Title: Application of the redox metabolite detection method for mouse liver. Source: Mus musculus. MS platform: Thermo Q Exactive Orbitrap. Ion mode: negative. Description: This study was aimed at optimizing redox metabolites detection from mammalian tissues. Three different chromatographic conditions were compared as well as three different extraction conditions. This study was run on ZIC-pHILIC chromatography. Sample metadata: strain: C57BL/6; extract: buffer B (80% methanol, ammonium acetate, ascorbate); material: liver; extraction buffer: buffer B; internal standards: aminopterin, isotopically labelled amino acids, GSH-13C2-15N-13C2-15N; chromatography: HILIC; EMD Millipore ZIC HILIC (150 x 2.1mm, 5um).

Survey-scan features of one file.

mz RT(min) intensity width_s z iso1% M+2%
176.044 8.78 2.6e5 15 - - -
95.980 8.78 1.9e5 279 - - -
289.124 8.78 1.8e5 12 1 8 -
366.110 8.81 2.8e6 15 - - -
179.056 8.81 1.7e6 31 1 8 -
163.074 8.81 3.8e5 10 - - -
149.046 8.81 1.7e5 34 - - -
135.030 8.83 6.1e6 15 - - -
135.971 8.83 1.9e6 10 - - -
71.014 8.83 1.0e6 9 - - -
242.052 8.83 4.7e5 6 - - -
279.053 8.83 4.2e5 3 - - -
237.124 8.83 1.8e5 32 1 14 -
215.033 8.86 2.7e6 16 1 9 32
113.024 8.86 2.1e6 19 1 6 -
126.003 8.86 1.0e6 4 - - -
143.035 8.86 5.4e5 30 - - -
95.014 8.86 2.2e5 37 - - -
101.024 8.88 9.6e5 9 - - -
88.040 8.88 8.5e5 7 - - -
114.020 8.88 5.3e5 4 - - -
85.030 8.88 3.7e5 40 - - -
125.006 8.88 2.5e5 6 - - -
79.957 8.88 1.8e5 4 - - -
382.551 8.91 7.0e5 13 2 26 -
121.030 8.91 3.7e5 43 - - -
254.698 8.91 3.2e5 15 3 36 -
76.970 8.91 2.7e5 126 - - -
218.011 8.91 1.7e5 18 - - -
368.038 8.93 1.6e5 17 - - -
323.079 8.93 2.6e6 6 1 11 -
185.009 8.93 8.8e5 7 - - -
322.083 8.93 6.5e5 6 - - -
165.019 8.93 4.2e5 257 - - -
766.113 8.93 3.2e5 15 1 22 -
304.071 8.96 9.7e5 18 - - -
143.108 8.96 8.9e5 6 - - -
115.004 8.96 6.1e5 21 - - -
115.076 8.96 4.7e5 113 - - -
124.002 8.96 3.5e5 9 - - -
364.078 8.96 2.8e5 15 1 18 -
256.096 8.96 1.6e5 15 - - -
279.053 8.98 2.8e5 6 - - -
88.040 8.98 1.0e6 10 1 4 -
394.966 8.98 6.8e5 6 1 14 13
125.018 8.98 2.9e5 19 1 9 -
319.048 8.98 1.6e5 6 - - -
381.111 9.00 2.7e5 14 - - -
175.025 9.01 2.1e7 19 1 7 1
89.024 9.01 2.1e6 6 - - -
300.040 9.01 1.3e6 17 - - -
171.007 9.01 7.8e5 15 - - -
79.957 9.01 3.4e5 9 - - -
87.009 9.01 3.4e5 40 - - -
197.022 9.01 1.5e5 13 - - -
346.056 9.03 1.7e7 15 1 10 2
126.003 9.03 3.0e6 12 - - -
471.071 9.03 2.7e6 13 1 13 5
363.074 9.03 1.9e6 15 - - -
143.108 9.03 9.2e5 9 - - -
174.017 9.03 7.0e5 19 - - -
362.078 9.03 5.2e5 15 - - -
318.096 9.03 4.7e5 15 - - -
359.043 9.03 3.9e5 12 1 12 -
522.088 9.03 3.9e5 8 1 13 6
86.025 9.03 2.8e5 18 - - -
115.023 9.03 2.1e5 18 - - -
693.123 9.03 2.0e5 10 1 33 -
493.053 9.03 2.0e5 16 1 23 -
379.069 9.03 1.9e5 17 - - -
351.057 9.03 1.6e5 12 1 13 -
125.007 9.06 5.5e5 21 - - -
124.003 9.06 4.4e5 16 - - -
286.060 9.06 2.0e5 4 - - -
186.004 9.08 8.0e6 16 1 7 -
91.022 9.08 6.1e5 28 - - -
79.957 9.08 4.2e5 12 - - -
134.047 9.08 2.3e5 19 - - -
362.037 9.10 1.0e6 12 - - -
124.007 9.11 7.0e7 22 1 0 1
114.020 9.11 4.5e6 18 - - -
125.011 9.11 1.6e6 22 - - -
499.052 9.13 4.1e5 15 1 15 20
624.069 9.13 1.6e5 12 1 19 24
249.022 9.16 2.0e6 17 - - -
124.003 9.16 4.6e5 7 - - -
125.004 9.16 2.5e5 21 - - -
251.018 9.16 2.1e5 16 - - -
124.014 9.16 1.8e5 12 - - -
135.971 9.18 7.3e5 9 - - -
323.079 9.18 6.5e5 4 1 11 -
286.060 9.18 4.9e5 3 - - -
164.000 9.18 1.9e5 25 - - -
89.024 9.21 1.0e6 18 - - -
521.034 9.21 1.8e5 16 1 14 -
145.062 9.23 6.7e6 18 1 5 1
271.004 9.23 1.2e6 27 1 5 -
127.051 9.23 5.2e5 15 - - -
787.121 9.26 4.3e5 13 1 30 10
124.013 9.26 2.0e5 13 - - -
662.104 9.28 2.1e6 13 1 24 7
540.054 9.28 1.5e6 12 1 18 4
323.079 9.28 5.0e5 3 1 9 5
188.057 9.31 6.9e6 15 1 8 1
128.035 9.31 6.7e5 25 - - -
167.044 9.31 2.3e5 12 - - -
144.067 9.31 2.1e5 13 - - -
170.046 9.31 2.0e5 15 - - -
292.059 9.31 1.8e5 10 1 13 -
249.055 9.32 2.5e5 13 - - -
131.046 9.33 1.9e5 15 - - -
453.074 9.36 2.0e5 10 - - -
431.092 9.38 1.8e6 12 1 14 7
90.971 9.38 1.8e5 24 - - -
91.022 9.41 6.0e5 10 - - -
135.030 9.43 1.7e6 6 - - -
323.079 9.43 6.4e5 3 - - -
153.036 9.46 2.4e5 7 - - -
324.094 9.47 2.7e5 15 1 14 -
328.059 9.48 1.4e6 19 - - -
146.046 9.48 4.9e5 6 - - -
350.041 9.48 2.0e5 21 1 11 -
657.128 9.48 1.7e5 16 1 25 15
635.145 9.50 7.8e5 15 1 26 10
272.089 9.50 7.3e5 15 1 10 -
306.077 9.51 5.7e7 15 1 11 4
152.535 9.51 2.1e6 13 1 2 -
613.163 9.51 1.0e6 12 1 24 11
110.985 9.51 4.5e5 6 - - -
101.061 9.51 2.0e5 266 - - -
135.971 9.53 8.4e5 12 - - -
121.030 9.53 3.7e5 39 - - -
288.066 9.53 2.3e5 15 - - -
129.541 9.53 1.7e5 13 - - -
344.024 9.53 1.6e5 18 1 11 -
329.062 9.53 1.5e5 19 1 12 -
378.098 9.53 1.5e5 11 1 9 -
286.060 9.55 1.0e6 7 - - -
323.079 9.55 7.0e5 3 - - -
279.053 9.55 4.5e5 3 - - -
322.083 9.55 1.7e5 3 - - -
593.145 9.55 1.6e5 12 1 24 -
175.025 9.56 2.1e6 6 1 6 -
197.987 9.56 1.5e6 6 1 8 -
153.997 9.56 2.5e5 6 - - -
102.056 9.56 2.1e5 9 - - -
110.985 9.63 9.4e5 11 - - -
89.024 9.63 5.7e5 6 - - -
78.959 9.63 3.7e5 12 - - -
174.041 9.66 2.3e5 11 - - -
128.035 9.68 1.1e6 11 1 6 -
102.056 9.68 5.0e5 11 - - -
323.079 9.68 3.0e5 3 - - -
146.046 9.71 7.4e6 14 1 6 1
168.028 9.71 4.1e5 12 1 5 -
89.024 9.73 5.7e5 12 - - -
132.030 9.76 1.8e6 6 - - -
214.049 9.76 9.1e5 12 1 5 -
96.970 9.76 3.8e5 6 - - -
124.007 9.81 3.3e5 9 - - -
78.959 9.81 2.4e5 6 - - -
558.066 9.82 9.3e5 14 - - -
137.041 9.83 1.9e5 11 - - -
339.076 9.86 1.1e6 9 1 12 4
96.970 9.86 7.4e5 12 - - -
182.059 9.86 6.0e5 15 - - -
244.059 9.86 4.5e5 12 - - -
559.069 9.86 1.6e5 14 1 27 -
478.091 9.86 1.5e5 12 1 18 -
354.073 9.88 1.7e5 11 1 13 -
170.999 9.88 1.6e5 13 - - -
78.959 9.91 4.7e5 13 - - -
344.024 9.91 3.6e5 10 - - -
248.984 9.91 2.8e5 18 - - -
171.007 9.93 2.1e7 13 1 4 1
192.988 9.93 6.2e5 16 1 4 -
134.047 9.93 2.1e5 30 - - -
343.021 9.96 5.2e6 10 - - -
197.987 9.96 3.6e6 6 1 8 4
175.025 9.96 3.3e6 6 1 6 -
135.030 9.96 1.6e6 8 1 4 -
332.063 9.96 1.2e6 3 - - -
229.012 9.96 1.1e6 13 1 5 -
135.971 9.96 1.0e6 8 - - -
286.060 9.96 8.4e5 3 - - -
279.053 9.96 8.2e5 3 - - -
153.997 9.96 6.7e5 6 - - -
346.056 9.96 6.3e5 14 1 13 -
89.024 9.96 5.8e5 27 1 4 -
323.080 9.96 4.3e5 3 - - -
365.003 9.96 3.8e5 13 - - -
394.966 9.96 3.7e5 5 1 19 -
340.126 9.96 3.4e5 3 - - -
458.903 9.96 2.4e5 3 - - -
186.004 9.96 2.1e5 8 - - -
347.039 9.96 2.0e5 6 - - -
295.885 9.96 1.6e5 3 - - -
611.148 9.96 1.6e5 3 - - -
145.062 9.96 1.5e5 6 - - -
115.004 9.96 1.5e5 23 - - -
402.988 9.98 3.7e5 11 1 8 5
191.020 9.98 2.5e5 27 1 11 -
401.026 9.98 2.4e5 10 1 10 -
363.034 10.00 2.2e5 13 1 16 -
426.023 10.01 2.5e6 15 1 11 -
91.022 10.01 6.1e5 16 - - -
495.043 10.03 6.7e5 9 1 16 6
394.966 10.06 2.4e5 5 1 16 9
117.019 10.08 3.8e6 15 1 5 1
147.030 10.08 1.1e6 15 - - -
135.971 10.08 7.1e5 11 - - -
129.019 10.08 3.3e5 23 1 6 -
73.030 10.08 2.2e5 23 - - -
323.029 10.11 3.7e6 12 1 9 2
606.075 10.11 2.1e6 14 1 20 5
164.057 10.11 2.2e5 23 - - -
345.011 10.11 2.1e5 13 1 10 -
628.059 10.13 1.8e5 13 1 21 9
428.027 10.13 1.6e5 14 - - -
302.534 10.15 6.3e5 13 - - -
203.068 10.15 2.0e5 13 - - -
135.030 10.19 1.1e6 13 1 5 -
286.061 10.19 3.3e5 6 1 8 -
487.101 10.19 3.1e5 13 1 12 5
357.104 10.19 2.0e5 14 1 15 -
156.943 10.30 2.1e5 28 - - -
154.948 10.37 1.6e5 22 - - -
347.040 10.41 9.0e5 14 1 11 3
135.971 10.41 8.0e5 7 1 2 -
124.007 10.41 4.7e5 15 - - -
172.958 10.41 4.6e5 24 - - -
197.987 10.44 1.2e6 13 1 7 4
175.025 10.44 1.1e6 13 1 8 -
275.125 10.44 1.5e5 12 1 17 -
89.024 10.48 5.6e5 13 1 5 102
105.019 10.48 4.1e5 13 - - -
394.966 10.48 2.7e5 6 1 13 7
90.971 10.48 2.4e5 78 - - -
332.063 10.48 1.9e5 8 1 10 -
193.035 10.52 1.0e6 22 1 7 -
135.971 10.52 6.6e5 15 - - -
115.004 10.55 7.0e5 9 - - -
140.012 10.55 3.6e5 18 - - -
322.045 10.59 1.9e5 12 1 12 -
133.014 10.63 7.4e6 18 1 5 1
115.004 10.63 7.9e5 11 1 4 -
78.959 10.63 3.2e5 11 - - -
355.089 10.65 1.9e5 14 1 18 -
259.022 10.66 1.4e6 21 1 7 2
105.019 10.66 7.8e5 13 1 3 -
89.024 10.66 5.0e5 9 - - -
333.060 10.66 2.6e5 11 1 12 -
96.970 10.70 1.8e6 26 - - -
216.929 10.70 1.8e5 20 - - -
135.971 10.74 4.9e5 33 - - -
75.009 10.74 2.1e5 22 - - -
91.022 10.81 5.7e5 18 1 3 -
162.958 10.81 1.6e5 206 - - -
289.033 10.84 1.4e6 13 1 8 2
423.023 10.84 3.6e5 12 1 14 5
207.015 10.88 1.3e6 18 1 7 2
179.056 10.88 3.1e5 20 1 7 -
78.959 10.88 2.2e5 11 - - -
228.997 10.88 1.9e5 19 - - -
135.030 10.92 6.7e6 20 1 4 1
394.966 10.92 3.1e5 8 - - -
445.054 10.92 2.3e5 13 1 11 -
282.020 10.95 3.2e5 14 2 18 -
175.025 10.95 2.5e5 28 - - -
176.020 10.95 2.2e5 13 - - -
565.049 10.97 1.4e6 14 1 17 5
505.989 10.97 2.4e5 17 1 14 -
91.022 10.99 5.4e5 9 - - -
104.035 10.99 1.8e5 13 - - -
362.051 11.14 1.7e6 13 1 10 -
384.033 11.14 1.7e5 12 1 8 -
309.507 11.21 1.6e5 12 - - -
742.072 11.25 2.4e5 13 1 27 -
259.022 11.28 2.8e6 13 1 7 2
135.971 11.36 4.4e5 11 - - -
89.024 11.43 4.7e5 33 1 5 -
90.971 11.47 2.4e5 50 - - -
135.971 11.61 5.0e5 26 - - -
154.948 11.61 1.6e5 33 - - -
254.982 11.68 2.0e5 19 1 7 -
633.130 11.81 5.0e5 14 1 25 10
611.147 11.83 3.6e6 12 1 24 9
182.964 11.83 1.9e6 481 - - -
305.069 11.83 1.5e6 12 2 21 -
351.057 11.83 6.4e5 11 1 14 3
91.022 11.83 5.7e5 28 - - -
121.030 11.83 3.2e5 11 - - -
655.112 11.85 1.7e5 15 - - -
96.960 11.87 6.1e5 18 - - -
184.961 11.87 6.0e5 309 - - -
118.942 11.87 2.3e5 18 - - -
89.024 11.94 4.3e5 22 - - -
115.076 11.94 3.3e5 18 - - -
191.020 11.94 1.6e5 31 - - -
91.022 12.09 5.2e5 9 - - -
90.971 12.12 2.7e5 33 - - -
197.987 12.16 5.8e5 26 1 7 5
91.022 12.27 5.3e5 13 - - -
121.030 12.27 3.0e5 39 - - -
96.970 12.27 2.1e5 68 - - -
135.971 12.34 4.2e5 15 - - -
100.986 12.52 2.1e5 155 - - -
94.981 12.56 2.0e6 48 - - -
91.022 12.56 5.1e5 13 - - -
172.958 12.60 5.6e5 68 - - -
154.948 12.60 1.8e5 109 - - -
89.024 12.67 4.1e5 11 - - -
135.971 12.74 4.8e5 20 - - -
135.030 12.74 2.4e5 31 - - -
94.981 12.78 1.9e6 232 - - -
91.022 12.89 5.6e5 31 - - -
89.024 12.93 4.6e5 11 - - -
121.030 12.93 3.0e5 9 - - -
131.083 12.96 2.7e5 24 1 7 -
89.024 13.07 3.9e5 9 - - -
115.076 13.22 3.6e5 33 - - -
89.024 13.25 4.4e5 15 - - -
135.971 13.29 5.0e5 15 - - -
124.007 13.33 1.8e5 11 - - -
135.971 13.44 4.5e5 9 - - -
90.971 13.51 2.8e5 103 - - -
89.024 13.55 3.9e5 15 - - -
91.022 13.58 5.2e5 18 - - -
156.943 13.58 2.6e5 123 - - -
101.061 13.58 1.8e5 189 - - -
172.958 13.69 5.5e5 147 - - -
394.966 13.78 1.7e5 14 1 15 -
91.022 13.80 5.4e5 9 - - -
115.077 13.87 3.5e5 18 - - -
121.030 13.87 2.8e5 18 - - -
91.022 13.91 4.9e5 9 - - -
89.025 13.95 3.5e5 8 - - -
135.971 14.03 4.1e5 19 - - -
145.098 14.13 5.0e5 21 1 7 -
135.971 14.13 4.6e5 6 - - -
115.076 14.13 3.3e5 9 - - -
89.024 14.16 4.4e5 12 - - -
135.030 14.16 3.1e5 85 1 6 -
115.076 14.21 3.4e5 6 - - -
121.030 14.21 3.1e5 6 - - -
135.971 14.26 3.7e5 8 - - -
135.971 14.34 4.1e5 12 - - -
89.024 14.41 3.8e5 18 - - -
121.030 14.44 2.9e5 24 - - -
222.915 14.44 2.3e5 442 - - -
100.986 14.61 1.9e5 69 - - -
91.022 14.66 5.4e5 44 1 4 4
135.030 14.71 3.8e5 38 - - -
91.022 14.76 5.0e5 6 - - -
135.971 14.76 4.6e5 6 - - -
90.971 14.76 2.7e5 41 - - -
121.030 14.84 2.9e5 14 - - -
91.022 14.86 4.8e5 11 - - -
135.971 14.94 4.1e5 9 - - -
124.007 14.94 1.6e5 8 - - -
91.022 15.01 5.3e5 14 - - -
135.971 15.04 3.6e5 6 - - -
135.030 15.04 2.9e5 18 - - -
89.024 15.14 4.1e5 32 - - -
115.076 15.27 3.2e5 12 - - -
135.971 15.29 3.8e5 15 - - -
91.022 15.32 5.0e5 9 - - -
121.030 15.39 2.6e5 8 - - -
89.024 15.42 3.8e5 15 - - -
91.022 15.44 5.0e5 6 - - -
135.030 15.49 7.8e5 6 1 5 -
135.971 15.49 6.9e5 18 - - -
197.987 15.49 5.3e5 6 - - -
394.966 15.49 3.2e5 3 1 13 7
121.030 15.49 3.0e5 17 - - -
175.025 15.49 2.1e5 6 - - -
124.007 15.49 2.1e5 6 - - -
100.986 15.49 1.9e5 11 - - -
195.051 15.49 1.8e5 6 - - -
286.060 15.49 1.7e5 3 - - -
90.971 15.57 2.8e5 77 - - -
156.943 15.59 2.7e5 144 - - -
89.024 15.62 4.0e5 15 - - -
115.076 15.67 3.3e5 32 - - -
135.971 15.77 3.7e5 6 - - -
91.022 15.82 5.4e5 17 - - -
135.030 15.82 3.4e5 14 - - -
121.030 15.84 2.9e5 14 - - -
89.025 15.94 3.8e5 6 - - -
135.971 15.94 3.5e5 12 - - -
121.030 16.02 3.0e5 11 - - -
135.030 16.07 4.5e5 15 1 6 -
135.971 16.07 4.2e5 12 - - -
94.993 16.12 2.1e5 112 - - -
91.022 16.15 5.5e5 27 - - -
115.076 16.17 3.2e5 17 - - -
394.966 16.30 2.5e5 5 - - -
135.030 16.42 1.1e6 5 1 4 -
135.971 16.42 5.6e5 17 - - -
197.987 16.42 3.8e5 8 1 8 -
